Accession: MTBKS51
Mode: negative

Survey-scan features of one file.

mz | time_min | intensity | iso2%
625.000 | 5.99 | 1.8e1 | -
152.900 | 5.99 | 1.7e1 | -
100.936 | 5.99 | 1.0e1 | -
367.091 | 5.99 | 7.1e0 | -
969.214 | 6.00 | 2.6e1 | -
226.870 | 6.00 | 1.7e1 | -
1007.161 | 6.00 | 1.5e1 | -
580.032 | 6.00 | 1.9e1 | -
530.024 | 6.00 | 8.7e0 | -
178.972 | 6.00 | 8.1e0 | -
532.024 | 6.01 | 2.8e1 | -
953.218 | 6.01 | 2.7e1 | -
571.036 | 6.01 | 1.8e1 | -
521.339 | 6.01 | 1.7e1 | -
341.105 | 6.02 | 2.5e1 | -
545.015 | 6.02 | 1.3e1 | -
183.016 | 6.02 | 1.2e1 | -
134.895 | 6.02 | 6.6e0 | -
428.109 | 6.03 | 2.7e1 | -
563.032 | 6.03 | 1.5e1 | -
262.853 | 6.03 | 6.1e0 | -
677.113 | 6.04 | 1.0e1 | -
367.101 | 6.04 | 9.1e0 | -
691.085 | 6.05 | 1.1e1 | -
112.991 | 6.05 | 5.1e0 | -
586.043 | 6.07 | 1.1e1 | -
103.921 | 6.08 | 2.0e1 | -
118.993 | 6.08 | 9.1e0 | -
125.876 | 6.08 | 7.1e0 | -
128.926 | 6.08 | 4.1e0 | -
371.113 | 6.09 | 2.2e1 | -
178.981 | 6.10 | 1.3e1 | -
114.936 | 6.11 | 1.0e1 | -
430.116 | 6.11 | 6.5e0 | -
206.974 | 6.12 | 1.8e1 | -
162.979 | 6.12 | 1.4e1 | -
172.870 | 6.12 | 8.1e0 | -
134.986 | 6.13 | 1.3e1 | -
563.344 | 6.13 | 7.1e0 | -
519.316 | 6.15 | 2.0e1 | -
114.931 | 6.16 | 7.6e0 | -
592.178 | 6.16 | 3.0e1 | -
183.015 | 6.16 | 1.4e1 | -
134.991 | 6.17 | 8.5e0 | -
521.326 | 6.18 | 1.6e1 | -
218.870 | 6.19 | 1.2e1 | -
118.927 | 6.19 | 8.1e0 | -
146.936 | 6.20 | 1.9e1 | -
144.925 | 6.20 | 9.1e0 | -
165.897 | 6.20 | 7.1e0 | -
100.933 | 6.21 | 2.0e1 | -
118.990 | 6.22 | 1.1e1 | -
551.178 | 6.22 | 1.2e1 | -
803.312 | 6.22 | 6.1e0 | -
103.918 | 6.23 | 1.8e1 | -
125.931 | 6.24 | 8.1e0 | -
123.902 | 6.24 | 3.0e0 | -
183.011 | 6.25 | 1.3e1 | -
136.889 | 6.27 | 5.1e0 | -
134.896 | 6.28 | 7.1e0 | -
125.872 | 6.29 | 1.6e1 | -
561.319 | 6.29 | 1.1e1 | -
187.852 | 6.29 | 6.6e0 | -
103.922 | 6.32 | 1.7e1 | -
162.981 | 6.32 | 1.4e1 | -
145.935 | 6.32 | 1.2e1 | -
610.073 | 6.33 | 7.1e0 | -
218.860 | 6.33 | 1.2e1 | -
174.868 | 6.34 | 1.2e1 | -
520.326 | 6.34 | 1.1e1 | -
100.930 | 6.35 | 1.4e1 | -
178.972 | 6.36 | 1.3e1 | -
115.919 | 6.37 | 2.9e1 | -
100.933 | 6.37 | 1.7e1 | -
657.082 | 6.37 | 5.1e0 | -
605.341 | 6.38 | 1.0e1 | -
183.015 | 6.39 | 1.4e1 | -
469.781 | 6.41 | 8.1e0 | -
661.283 | 6.42 | 2.8e1 | -
117.926 | 6.42 | 1.7e1 | -
146.944 | 6.42 | 1.2e1 | -
102.949 | 6.44 | 2.9e1 | -
678.276 | 6.44 | 2.5e1 | -
117.930 | 6.44 | 1.6e1 | -
262.863 | 6.44 | 1.0e1 | -
612.128 | 6.44 | 7.1e0 | -
101.939 | 6.45 | 8.1e0 | -
691.266 | 6.45 | 6.1e0 | -
102.947 | 6.46 | 2.7e1 | -
206.971 | 6.47 | 2.3e1 | -
114.935 | 6.48 | 1.3e1 | -
173.872 | 6.49 | 1.8e1 | -
645.250 | 6.49 | 1.3e1 | -
217.859 | 6.51 | 9.1e0 | -
469.783 | 6.51 | 7.1e0 | -
133.009 | 6.51 | 3.0e0 | -
100.933 | 6.52 | 2.4e1 | -
145.929 | 6.52 | 1.4e1 | -
623.203 | 6.52 | 1.1e1 | -
118.992 | 6.52 | 7.1e0 | -
150.916 | 6.52 | 4.1e0 | -
473.201 | 6.53 | 5.1e0 | -
103.925 | 6.54 | 1.2e1 | -
679.270 | 6.54 | 1.0e1 | -
610.108 | 6.55 | 7.1e0 | -
659.301 | 6.55 | 6.1e0 | -
115.922 | 6.56 | 2.6e1 | -
134.987 | 6.58 | 1.1e1 | -
162.984 | 6.59 | 1.7e1 | -
100.930 | 6.59 | 1.6e1 | -
178.978 | 6.60 | 9.8e0 | -
104.928 | 6.60 | 7.1e0 | -
101.939 | 6.60 | 9.1e0 | -
134.896 | 6.60 | 9.1e0 | -
112.984 | 6.60 | 6.1e0 | -
207.841 | 6.60 | 4.1e0 | -
146.942 | 6.61 | 2.1e1 | -
677.270 | 6.61 | 7.6e0 | -
102.950 | 6.62 | 2.4e1 | -
118.997 | 6.62 | 1.0e1 | -
143.993 | 6.64 | 3.0e0 | -
529.263 | 6.64 | 3.0e0 | -
178.979 | 6.66 | 9.7e0 | -
162.980 | 6.66 | 1.1e1 | -
114.939 | 6.67 | 1.0e1 | -
103.918 | 6.67 | 1.0e1 | -
543.300 | 6.67 | 8.1e0 | -
102.945 | 6.68 | 3.0e1 | -
506.131 | 6.68 | 1.3e1 | -
218.866 | 6.69 | 9.6e0 | -
117.929 | 6.70 | 1.5e1 | -
134.896 | 6.70 | 8.9e0 | -
561.313 | 6.70 | 7.1e0 | -
118.993 | 6.71 | 7.6e0 | -
135.897 | 6.71 | 6.5e0 | -
133.017 | 6.71 | 4.1e0 | -
125.874 | 6.71 | 1.4e1 | -
127.870 | 6.71 | 1.1e1 | -
123.904 | 6.72 | 1.2e1 | -
161.858 | 6.72 | 6.1e0 | -
444.126 | 6.73 | 1.8e1 | -
172.880 | 6.73 | 7.7e0 | -
136.896 | 6.74 | 7.1e0 | -
180.860 | 6.74 | 4.1e0 | -
187.855 | 6.75 | 1.2e1 | -
217.858 | 6.76 | 7.1e0 | -
150.911 | 6.76 | 6.1e0 | -
142.932 | 6.76 | 3.0e0 | -
243.866 | 6.76 | 2.0e0 | -
115.918 | 6.77 | 2.8e1 | -
162.986 | 6.77 | 1.1e1 | -
135.900 | 6.77 | 8.8e0 | -
100.934 | 6.77 | 2.2e1 | -
679.124 | 6.78 | 3.0e0 | -
118.939 | 6.80 | 6.1e0 | -
118.997 | 6.80 | 5.1e0 | -
133.931 | 6.80 | 2.0e0 | -
134.895 | 6.81 | 1.5e1 | -
114.941 | 6.81 | 9.1e0 | -
152.904 | 6.81 | 6.1e0 | -
162.893 | 6.82 | 4.1e0 | -
125.873 | 6.82 | 1.7e1 | -
605.343 | 6.82 | 7.7e0 | -
479.230 | 6.82 | 3.0e0 | -
189.851 | 6.82 | 3.0e0 | -
138.009 | 6.82 | 2.0e0 | -
128.933 | 6.83 | 5.1e0 | -
187.848 | 6.83 | 5.1e0 | -
173.870 | 6.84 | 1.0e1 | -
143.864 | 6.84 | 5.1e0 | -
180.900 | 6.84 | 4.1e0 | -
182.893 | 6.84 | 3.0e0 | -
117.929 | 6.85 | 1.5e1 | -
114.934 | 6.85 | 1.4e1 | -
178.980 | 6.85 | 1.2e1 | -
190.869 | 6.85 | 3.4e0 | -
125.928 | 6.86 | 1.2e1 | -
163.904 | 6.86 | 4.1e0 | -
172.866 | 6.87 | 1.0e1 | -
142.935 | 6.88 | 3.0e0 | -
606.295 | 6.88 | 2.0e0 | -
206.968 | 6.88 | 1.6e1 | -
379.795 | 6.88 | 5.1e0 | -
100.932 | 6.89 | 1.7e1 | -
145.929 | 6.89 | 1.4e1 | -
142.892 | 6.89 | 2.0e0 | -
103.924 | 6.91 | 1.4e1 | -
126.882 | 6.91 | 3.0e0 | -
171.869 | 6.93 | 5.1e0 | -
175.869 | 6.93 | 5.1e0 | -
211.913 | 6.93 | 3.0e0 | -
127.874 | 6.94 | 1.0e1 | -
134.988 | 6.95 | 1.2e1 | -
114.939 | 6.96 | 8.1e0 | -
112.983 | 6.96 | 5.1e0 | -
171.936 | 6.96 | 3.0e0 | -
124.891 | 6.96 | 3.0e0 | -
174.880 | 6.97 | 1.4e1 | -
118.992 | 6.97 | 5.1e0 | -
130.892 | 6.97 | 3.0e0 | -
